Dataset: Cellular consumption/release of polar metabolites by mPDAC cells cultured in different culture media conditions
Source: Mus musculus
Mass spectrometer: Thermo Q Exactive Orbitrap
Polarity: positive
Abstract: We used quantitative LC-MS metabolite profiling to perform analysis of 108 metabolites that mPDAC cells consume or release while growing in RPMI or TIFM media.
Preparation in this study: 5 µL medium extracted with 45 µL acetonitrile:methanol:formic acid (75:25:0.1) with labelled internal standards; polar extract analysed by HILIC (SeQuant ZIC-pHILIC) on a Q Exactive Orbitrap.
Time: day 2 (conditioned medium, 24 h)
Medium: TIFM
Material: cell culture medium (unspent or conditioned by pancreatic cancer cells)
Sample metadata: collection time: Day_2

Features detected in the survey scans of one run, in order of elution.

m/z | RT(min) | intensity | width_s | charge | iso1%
159.505 | 10.38 | 6.3e5 | 13 | - | -
424.008 | 10.38 | 4.7e5 | 8 | - | -
98.836 | 10.38 | 3.6e5 | 15 | - | -
95.061 | 10.38 | 3.3e5 | 12 | - | -
119.328 | 10.38 | 2.8e5 | 15 | - | -
523.470 | 10.38 | 2.8e5 | 7 | - | -
127.087 | 10.38 | 2.3e5 | 9 | - | -
81.562 | 10.38 | 2.3e5 | 14 | - | -
119.963 | 10.38 | 2.2e5 | 15 | - | -
115.018 | 10.38 | 2.2e5 | 12 | - | -
73.610 | 10.38 | 2.1e5 | 19 | - | -
74.230 | 10.38 | 1.9e5 | 19 | - | -
98.984 | 10.40 | 8.0e5 | 8 | - | -
638.040 | 10.40 | 7.8e5 | 12 | - | -
424.042 | 10.40 | 6.9e5 | 9 | - | -
865.308 | 10.40 | 5.5e5 | 13 | - | -
335.046 | 10.40 | 5.1e5 | 9 | - | -
166.027 | 10.40 | 4.6e5 | 15 | - | -
427.107 | 10.40 | 4.2e5 | 6 | - | -
159.448 | 10.40 | 4.2e5 | 9 | - | -
294.446 | 10.40 | 3.6e5 | 15 | - | -
250.890 | 10.40 | 3.6e5 | 15 | - | -
165.625 | 10.40 | 3.5e5 | 11 | - | -
224.289 | 10.40 | 3.3e5 | 7 | - | -
384.586 | 10.40 | 3.3e5 | 15 | - | -
128.709 | 10.40 | 3.3e5 | 13 | - | -
271.390 | 10.40 | 3.3e5 | 7 | - | -
192.272 | 10.40 | 3.2e5 | 15 | - | -
287.219 | 10.40 | 3.2e5 | 12 | - | -
301.949 | 10.40 | 3.1e5 | 13 | - | -
108.151 | 10.40 | 2.8e5 | 11 | - | -
99.431 | 10.40 | 2.8e5 | 6 | - | -
87.603 | 10.40 | 2.7e5 | 9 | - | -
74.235 | 10.40 | 2.7e5 | 8 | - | -
74.852 | 10.40 | 2.5e5 | 15 | - | -
81.207 | 10.40 | 2.4e5 | 15 | - | -
85.261 | 10.40 | 2.3e5 | 14 | - | -
88.776 | 10.40 | 2.1e5 | 16 | - | -
75.487 | 10.40 | 2.1e5 | 15 | - | -
102.385 | 10.40 | 2.0e5 | 9 | - | -
113.241 | 10.40 | 1.9e5 | 22 | - | -
553.857 | 10.42 | 6.5e5 | 9 | - | -
86.097 | 10.42 | 6.3e5 | 8 | - | -
301.128 | 10.42 | 5.6e5 | 8 | - | -
424.000 | 10.42 | 4.7e5 | 11 | - | -
662.500 | 10.42 | 4.3e5 | 15 | - | -
523.457 | 10.42 | 4.2e5 | 13 | - | -
197.556 | 10.42 | 4.0e5 | 12 | - | -
125.071 | 10.42 | 3.9e5 | 18 | - | -
358.126 | 10.42 | 3.9e5 | 12 | - | -
350.414 | 10.42 | 3.7e5 | 13 | - | -
216.328 | 10.42 | 3.7e5 | 15 | - | -
227.563 | 10.42 | 3.5e5 | 8 | - | -
173.116 | 10.42 | 3.4e5 | 13 | - | -
264.964 | 10.42 | 3.4e5 | 14 | - | -
168.776 | 10.42 | 3.1e5 | 15 | - | -
232.650 | 10.42 | 3.0e5 | 16 | - | -
86.420 | 10.42 | 2.9e5 | 15 | - | -
753.866 | 10.42 | 2.7e5 | 9 | - | -
107.608 | 10.42 | 2.7e5 | 12 | - | -
97.534 | 10.42 | 2.6e5 | 14 | - | -
411.558 | 10.42 | 2.6e5 | 13 | - | -
92.483 | 10.42 | 2.5e5 | 13 | - | -
104.427 | 10.42 | 2.5e5 | 14 | - | -
395.816 | 10.42 | 2.5e5 | 9 | - | -
102.889 | 10.42 | 2.4e5 | 16 | - | -
159.513 | 10.42 | 2.4e5 | 21 | - | -
79.115 | 10.42 | 2.4e5 | 14 | - | -
146.713 | 10.42 | 2.4e5 | 16 | - | -
82.647 | 10.42 | 2.3e5 | 16 | - | -
90.043 | 10.42 | 2.3e5 | 13 | - | -
284.033 | 10.42 | 2.2e5 | 15 | - | -
85.212 | 10.42 | 2.2e5 | 18 | - | -
93.019 | 10.42 | 2.2e5 | 15 | - | -
130.864 | 10.42 | 2.1e5 | 11 | - | -
153.099 | 10.42 | 2.1e5 | 11 | - | -
85.199 | 10.42 | 2.1e5 | 12 | - | -
74.216 | 10.42 | 2.1e5 | 8 | - | -
121.251 | 10.42 | 2.0e5 | 12 | - | -
98.001 | 10.42 | 1.9e5 | 20 | - | -
85.204 | 10.42 | 1.9e5 | 13 | - | -
133.820 | 10.42 | 1.8e5 | 15 | - | -
88.810 | 10.42 | 1.8e5 | 18 | - | -
88.058 | 10.43 | 8.7e5 | 9 | - | -
159.508 | 10.43 | 8.4e5 | 11 | - | -
353.109 | 10.43 | 5.6e5 | 11 | - | -
263.050 | 10.43 | 5.1e5 | 15 | - | -
662.517 | 10.43 | 4.5e5 | 6 | - | -
189.087 | 10.43 | 3.8e5 | 11 | - | -
159.566 | 10.43 | 3.6e5 | 12 | - | -
350.419 | 10.43 | 3.5e5 | 16 | - | -
184.731 | 10.43 | 3.5e5 | 12 | - | -
411.565 | 10.43 | 3.4e5 | 13 | - | -
221.040 | 10.43 | 3.4e5 | 11 | - | -
469.808 | 10.43 | 3.3e5 | 18 | - | -
341.048 | 10.43 | 3.2e5 | 20 | - | -
149.338 | 10.43 | 2.9e5 | 13 | - | -
109.809 | 10.43 | 2.8e5 | 12 | - | -
211.764 | 10.43 | 2.7e5 | 14 | - | -
94.786 | 10.43 | 2.5e5 | 13 | - | -
